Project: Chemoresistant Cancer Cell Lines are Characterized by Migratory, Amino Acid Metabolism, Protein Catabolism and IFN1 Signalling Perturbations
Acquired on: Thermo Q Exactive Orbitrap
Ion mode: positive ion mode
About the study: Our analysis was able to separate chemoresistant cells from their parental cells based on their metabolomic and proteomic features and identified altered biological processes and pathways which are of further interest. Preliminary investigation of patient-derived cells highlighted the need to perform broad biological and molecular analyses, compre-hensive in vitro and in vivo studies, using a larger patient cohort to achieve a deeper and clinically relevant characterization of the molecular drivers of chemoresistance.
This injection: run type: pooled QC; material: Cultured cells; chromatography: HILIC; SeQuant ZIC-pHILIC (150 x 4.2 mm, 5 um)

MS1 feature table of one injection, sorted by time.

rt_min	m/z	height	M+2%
16.22	902.7828	1.0e6	-
16.22	1256.7004	9.3e5	-
16.22	650.8346	9.1e5	-
16.22	128.9156	8.7e5	-
16.22	818.8011	8.6e5	-
16.22	349.9557	8.1e5	-
16.22	217.9986	8.0e5	-
16.23	606.8241	2.5e6	-
16.23	1026.7338	1.1e6	-
16.23	628.8055	9.6e5	-
16.23	416.8511	8.3e5	-
16.25	266.8969	5.4e6	-
16.25	500.8596	3.4e6	-
16.25	836.7873	2.9e6	-
16.25	562.8595	2.9e6	-
16.25	332.8941	2.6e6	-
16.25	310.9126	2.4e6	-
16.25	774.7870	1.8e6	-
16.25	1088.7340	1.3e6	-
16.25	482.8233	1.3e6	-
16.25	776.8067	9.7e5	-
16.25	706.0823	9.5e5	-
16.25	787.7993	8.9e5	-
16.25	745.8080	8.8e5	-
16.26	584.8418	4.4e6	-
16.26	668.8242	3.6e6	-
16.26	204.9225	3.0e6	-
16.26	522.8418	2.6e6	-
16.26	248.9124	2.4e6	-
16.26	354.8764	2.3e6	-
16.26	858.7694	2.0e6	-
16.26	460.8412	1.7e6	-
16.26	394.8945	1.6e6	-
16.26	376.8585	1.4e6	-
16.26	920.7694	1.4e6	-
16.26	478.8773	1.3e6	-
16.26	310.8868	1.3e6	-
16.26	726.7822	9.0e5	-
16.28	690.8051	3.1e6	-
16.28	270.8942	3.0e6	-
16.28	332.8689	2.8e6	-
16.28	438.8594	2.5e6	-
16.28	128.9675	1.4e6	-
16.28	544.8247	1.2e6	-
16.28	860.7877	1.0e6	-
16.28	262.9070	8.6e5	-
16.28	306.8709	8.0e5	-
16.29	752.8057	2.8e6	-
16.29	164.0740	1.6e6	-
16.29	1004.7526	1.3e6	-
16.31	398.8402	1.5e6	-
16.31	617.9488	9.6e5	-
16.32	128.9640	2.0e6	-
16.32	692.8243	1.1e6	-
16.34	942.7508	1.1e6	-
16.34	190.9928	1.0e6	-
16.35	170.0874	1.1e6	-
16.35	212.9748	1.0e6	-
16.41	128.9404	9.8e5	-
16.46	259.0250	4.9e6	-
16.46	261.0232	2.6e6	-
16.46	238.9147	1.1e6	-
16.49	145.0015	1.3e6	-
16.49	144.9598	8.1e5	-
16.51	372.0106	1.7e6	-
16.54	144.9978	1.2e6	-
16.54	144.9631	1.0e6	-
16.54	100.1122	8.8e5	-
16.58	395.2152	1.9e6	-
16.61	240.9672	2.9e6	-
16.63	178.9928	5.4e6	-
16.63	200.9748	4.5e6	-
16.63	306.9389	2.6e6	-
16.63	128.9635	9.5e5	-
16.64	633.0082	1.9e6	-
16.64	346.9311	1.1e6	-
16.64	464.3349	8.3e5	-
16.67	110.0714	2.6e6	-
16.67	203.0529	1.3e6	-
16.67	291.1300	8.7e5	-
16.69	611.0258	2.5e6	-
16.69	232.1404	1.1e6	-
16.70	589.0442	3.4e6	-
16.72	584.0889	3.4e6	-
16.76	112.0870	1.4e6	-
16.79	144.9614	1.5e6	-
16.79	145.0051	1.0e6	-
16.81	218.1250	1.4e6	-
16.82	144.9667	1.3e6	-
16.82	100.1121	1.0e6	-
16.84	192.8877	4.0e6	-
16.84	157.0801	3.9e6	-
16.84	411.7800	1.6e6	-
16.89	267.0385	1.3e6	-
16.89	100.1120	9.9e5	-
16.90	706.0814	1.1e6	-
16.92	245.0567	2.9e6	-
16.92	730.7536	8.3e5	-
16.96	284.9880	1.1e6	-
16.98	529.9848	1.2e6	-
16.99	100.1121	1.1e6	-
16.99	617.8229	1.0e6	-
16.99	711.9348	9.6e5	-
17.01	236.0726	1.0e6	-
17.05	235.0806	1.9e6	-
17.05	277.1031	1.4e6	-
17.05	295.1501	9.1e5	-
17.05	1054.3399	8.3e5	-
17.07	191.0665	9.9e5	-
17.07	911.3430	7.9e5	-
17.08	719.7635	1.7e6	-
17.08	144.9632	1.3e6	-
17.10	147.0765	4.0e6	-
17.10	170.0925	2.5e6	-
17.10	206.0553	2.1e6	-
17.10	120.0657	1.8e6	-
17.11	132.1020	3.9e6	-
17.13	328.0832	2.9e6	-
17.13	130.0498	2.7e6	-
17.13	350.1557	2.0e6	-
17.13	322.1244	8.5e5	-
17.13	464.1288	8.3e5	-
17.14	508.0035	2.7e6	-
17.14	175.1192	1.2e6	-
17.16	538.1678	2.8e6	-
17.16	902.3284	1.5e6	-
17.17	178.0586	2.8e6	-
17.17	696.5372	1.7e6	-
17.17	287.0873	1.7e6	-
17.17	185.0769	1.6e6	-
17.17	349.0615	1.5e6	-
17.17	631.1692	8.3e5	-
17.19	841.8632	1.1e6	-
17.20	442.1467	2.8e6	-
17.20	263.0874	1.0e6	-
17.22	137.0517	1.4e6	-
17.22	100.1120	1.0e6	-
17.22	910.8414	8.2e5	-
17.24	214.0908	4.2e6	-
17.24	383.1158	2.5e6	-
17.24	841.7835	1.3e6	-
17.24	104.0707	1.2e6	-
17.24	315.1525	9.2e5	-
17.25	657.1232	8.5e5	-
17.25	674.0717	8.4e5	-
17.28	343.0535	1.5e6	-
17.28	618.1976	1.2e6	-
17.28	705.9377	9.7e5	-
17.30	198.0972	1.7e6	-
17.30	676.0727	1.3e6	-
17.30	375.1147	1.3e6	-
17.31	635.1407	2.7e6	18
17.31	677.0689	1.9e6	62
17.31	618.0734	1.6e6	-
17.31	706.2245	1.3e6	-
17.31	309.0942	8.9e5	-
17.33	162.9846	8.6e5	-
17.34	675.0718	2.7e6	-
17.34	706.3667	1.0e6	-
17.39	177.0507	2.3e6	-
17.39	134.0448	1.2e6	-
17.39	100.1121	1.0e6	-
17.40	219.0266	5.3e6	7
17.40	370.0128	3.3e6	-
17.40	746.0976	1.2e6	-
17.42	341.7638	1.6e6	-
17.42	777.1085	1.3e6	-
17.42	349.2645	1.2e6	-
17.42	121.9581	9.0e5	-
17.43	137.0293	8.1e5	-
17.46	137.0902	1.7e6	-
17.46	139.0181	1.3e6	-
17.46	100.1120	1.0e6	-
17.48	137.0537	2.3e6	-
17.48	144.9619	1.6e6	-
17.48	283.8185	1.2e6	-
17.48	706.0810	8.9e5	-
17.49	405.1906	1.0e6	-
17.49	841.8652	9.6e5	-
17.49	841.7800	9.4e5	-
17.49	139.0768	8.5e5	-
17.52	680.5141	4.4e6	-
17.52	144.9276	2.0e6	-
17.52	227.6771	1.0e6	-
17.54	137.0567	1.2e6	-
17.54	97.9915	1.1e6	-
17.55	194.0328	1.1e6	-
17.57	100.1121	9.5e5	-
17.57	288.2533	8.8e5	-
17.62	617.9473	1.3e6	-
17.65	232.0583	1.3e6	-
17.66	139.0773	9.5e5	-
17.68	137.0280	1.0e6	-
17.71	94.9297	4.8e6	-
17.71	744.9528	9.1e5	-
17.72	471.3748	2.7e6	-
17.74	137.1119	1.1e6	-
17.75	195.1060	1.6e6	-
17.75	777.0278	1.0e6	-
17.77	145.0061	1.1e6	-
